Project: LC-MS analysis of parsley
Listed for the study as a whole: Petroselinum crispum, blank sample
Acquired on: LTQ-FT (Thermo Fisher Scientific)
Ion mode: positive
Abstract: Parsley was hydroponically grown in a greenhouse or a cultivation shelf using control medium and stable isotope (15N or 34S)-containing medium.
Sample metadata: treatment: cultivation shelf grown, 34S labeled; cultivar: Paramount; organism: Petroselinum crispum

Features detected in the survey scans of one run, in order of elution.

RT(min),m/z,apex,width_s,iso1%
48.31,371.6388,2.2e4,6,38
48.35,438.1635,4.1e4,15,-
48.35,797.2396,3.2e4,17,42
48.35,504.2122,1.7e4,13,18
48.38,448.1767,9.6e4,28,6
48.42,937.2908,8.0e4,11,31
48.42,767.2649,4.7e4,13,31
48.46,716.2952,2.8e4,23,26
48.49,665.1796,5.2e4,13,22
48.49,448.6786,2.5e4,41,-
48.53,691.1954,2.1e4,17,24
48.53,680.9531,2.0e4,34,26
48.53,681.3768,1.9e4,23,28
48.56,565.1245,3.7e4,19,23
48.56,301.0724,2.8e4,21,15
48.59,136.2374,2.3e4,30,-
48.63,474.2010,2.4e4,17,-
48.66,551.1446,1.0e5,19,17
48.66,393.1208,2.7e4,17,18
48.66,857.3337,2.2e4,15,29
48.70,446.1690,6.6e4,17,11
48.70,429.1422,5.9e4,17,19
48.70,411.1317,2.5e4,19,19
48.78,937.2864,5.7e4,13,29
48.78,695.2991,1.7e4,17,30
48.81,771.2190,2.3e4,13,31
48.85,679.2450,2.2e4,13,30
48.85,507.1682,1.9e4,15,23
48.89,697.2541,2.7e4,14,22
48.92,573.2574,6.2e4,10,18
48.92,590.2846,4.8e4,12,17
48.92,812.3057,3.3e4,12,70
48.92,438.1621,2.6e4,10,-
48.92,687.2331,1.8e4,12,31
48.98,371.6380,2.6e4,10,33
49.12,438.1625,3.1e4,9,-
49.12,446.1783,2.5e4,9,-
49.12,791.0818,1.6e4,21,32
49.15,1473.3253,1.6e4,15,84
49.23,761.2357,2.7e4,15,33
49.23,607.1706,2.6e4,13,24
49.23,435.1312,2.2e4,13,14
49.37,515.1213,4.9e4,13,13
49.37,534.1770,1.7e4,18,32
49.41,565.1587,8.0e4,65,19
49.41,438.1718,4.4e4,16,6
49.41,425.0948,2.7e4,29,11
49.41,575.1429,2.6e4,20,17
49.41,877.3362,2.4e4,16,-
49.41,646.2024,1.9e4,13,19
49.49,777.3146,4.5e4,18,30
49.49,689.3004,3.1e4,18,26
49.49,541.2462,2.3e4,18,-
49.49,772.3593,1.8e4,18,50
49.56,819.2911,5.6e4,14,27
49.56,849.3370,4.0e4,20,36
49.56,737.1308,3.2e4,14,-
49.56,879.3506,2.4e4,20,41
49.60,768.1767,3.7e4,40,-
49.60,692.2957,2.7e4,11,21
49.60,579.2106,1.6e4,14,21
49.64,553.1581,1.2e5,16,16
49.64,474.0677,7.3e4,14,12
49.64,447.1675,4.9e4,31,27
49.64,507.1675,4.0e4,16,25
49.72,437.1544,9.0e4,13,28
49.72,527.1830,2.1e4,20,-
49.75,873.3050,9.7e4,13,23
49.75,349.6669,2.8e4,13,27
49.79,271.0611,7.3e4,11,13
49.86,614.0644,2.3e4,22,23
49.90,271.0613,8.0e4,11,12
49.90,1255.2859,3.0e4,15,57
49.90,515.6088,2.6e4,13,-
49.90,522.6629,2.4e4,13,-
49.90,103.8249,1.8e4,13,-
49.94,512.2628,1.6e4,13,22
50.04,823.2362,4.3e4,20,26
50.04,565.1741,2.3e4,13,20
50.12,572.2577,7.0e4,16,12
50.12,425.0942,5.5e4,14,9
50.15,763.2475,1.2e5,14,29
50.15,587.2002,5.4e4,14,16
50.15,337.0568,1.8e4,29,12
50.19,293.6341,1.2e5,14,25
50.23,653.1650,4.2e4,28,-
50.23,651.1354,1.7e4,23,-
50.27,859.3235,2.0e4,14,27
50.35,512.2724,6.8e4,14,14
50.35,357.6642,2.0e4,12,-
50.39,393.1562,3.5e4,14,10
50.39,1037.2294,1.7e4,12,48
50.47,520.1969,2.2e4,11,32
50.47,875.2794,2.1e4,11,46
50.47,875.2861,2.0e4,40,49
50.47,623.2017,2.0e4,13,29
50.51,827.2982,2.8e4,29,33
50.51,676.2860,1.9e4,16,-
50.54,551.1795,6.8e4,16,15
50.54,659.2595,6.5e4,13,15
50.54,495.1525,5.0e4,13,14
50.54,505.1371,1.8e4,16,29
50.58,763.2505,9.5e4,16,23
50.62,677.2875,5.5e4,13,18
50.62,656.2362,4.4e4,13,-
50.62,624.2212,2.7e4,15,-
50.62,670.2316,2.0e4,15,28
50.65,762.2980,7.4e4,13,19
50.65,688.7626,2.1e4,13,-
50.69,431.1725,9.8e4,13,27
50.69,773.2902,5.2e4,13,57
50.73,357.6643,7.1e4,11,24
50.73,777.1940,3.4e4,16,33
50.73,437.1744,1.8e4,9,-
50.76,349.6667,4.7e4,13,25
50.76,875.2688,1.8e4,36,45
50.80,910.3574,5.7e4,18,30
50.84,581.2741,8.2e4,13,-
50.84,549.1630,3.8e4,13,20
50.88,660.2464,1.9e4,23,45
50.91,653.2029,8.8e4,38,26
50.91,654.2072,3.1e4,18,30
50.91,341.1400,1.6e4,16,17
50.95,313.0933,2.9e4,16,-
50.95,311.1292,1.8e4,16,-
51.03,488.2157,3.0e4,14,19
51.06,425.1462,8.7e4,16,11
51.06,443.1571,6.5e4,16,11
51.06,407.1355,3.9e4,16,14
51.06,481.1136,2.5e4,18,11
51.10,481.1338,7.6e4,16,13
51.10,504.2102,6.1e4,16,10
51.10,585.1845,5.7e4,14,13
51.10,453.1412,4.9e4,14,12
51.10,459.1516,4.9e4,14,12
51.10,857.2198,4.5e4,12,25
51.14,497.1079,7.5e4,16,13
51.14,774.2970,2.8e4,16,28
51.18,526.1780,2.3e4,42,-
51.22,346.1368,5.7e4,17,22
51.22,847.2341,3.4e4,15,31
51.22,668.2433,3.1e4,21,45
51.26,438.1705,5.7e4,15,34
51.26,430.1640,2.8e4,15,30
51.26,588.2775,2.3e4,17,21
51.30,890.2993,8.9e4,15,19
51.30,522.0886,4.4e4,20,13
51.30,437.1538,2.4e4,20,-
51.35,519.1665,5.7e4,13,19
51.39,935.3220,6.5e4,10,22
51.43,581.2723,1.2e5,18,23
51.51,712.3055,4.2e4,27,-
51.51,327.1449,2.0e4,24,-
51.56,516.2093,8.6e4,15,15
51.56,463.1801,6.0e4,20,5
51.60,668.3158,1.7e4,12,25
51.64,555.1861,3.6e4,97,35
51.64,437.1637,2.5e4,22,-
51.64,520.1966,1.9e4,15,34
51.68,438.6634,7.2e4,24,-
51.68,601.0690,1.9e4,19,21
51.76,598.2732,6.9e4,14,14
51.76,425.0941,6.4e4,16,7
51.76,687.2317,1.9e4,14,26
51.76,407.0835,1.7e4,14,-
51.84,430.1741,4.1e4,12,27
51.84,453.1773,2.4e4,15,36
51.87,729.2903,1.8e4,10,48
51.90,579.1736,2.2e4,12,18
51.93,439.1586,8.0e4,17,45
51.93,875.3370,3.1e4,14,-
51.93,439.1484,2.6e4,15,41
51.93,437.1738,2.0e4,15,26
51.93,695.1660,1.8e4,19,49
52.04,357.6636,8.6e4,14,23
52.08,665.1739,8.9e4,12,25
52.08,531.2555,6.5e4,14,15
52.08,712.3056,2.8e4,14,22
52.08,756.3320,2.2e4,12,28
52.12,378.6691,4.8e4,12,-
52.16,827.2073,4.5e4,12,27
52.20,476.1779,6.3e4,14,11
52.24,653.2254,8.1e4,17,-
52.28,464.2243,4.9e4,39,11
52.36,455.1826,3.8e4,17,29
52.40,754.3163,3.4e4,17,23
52.40,717.2053,3.4e4,15,26
52.40,775.2850,2.2e4,12,28
52.40,430.1739,2.1e4,12,29
52.44,689.2520,1.7e4,22,-
52.48,835.2700,2.7e4,17,30
52.52,718.3050,1.7e4,17,31
52.57,378.6690,2.1e4,15,24
52.61,346.1368,2.6e4,12,28
52.61,973.5052,1.9e4,12,40
52.65,495.1485,6.2e4,17,13
52.65,518.2251,2.2e4,15,15
52.69,511.1228,7.9e4,17,13
52.69,605.1160,3.3e4,17,17
52.69,437.1634,2.1e4,22,28
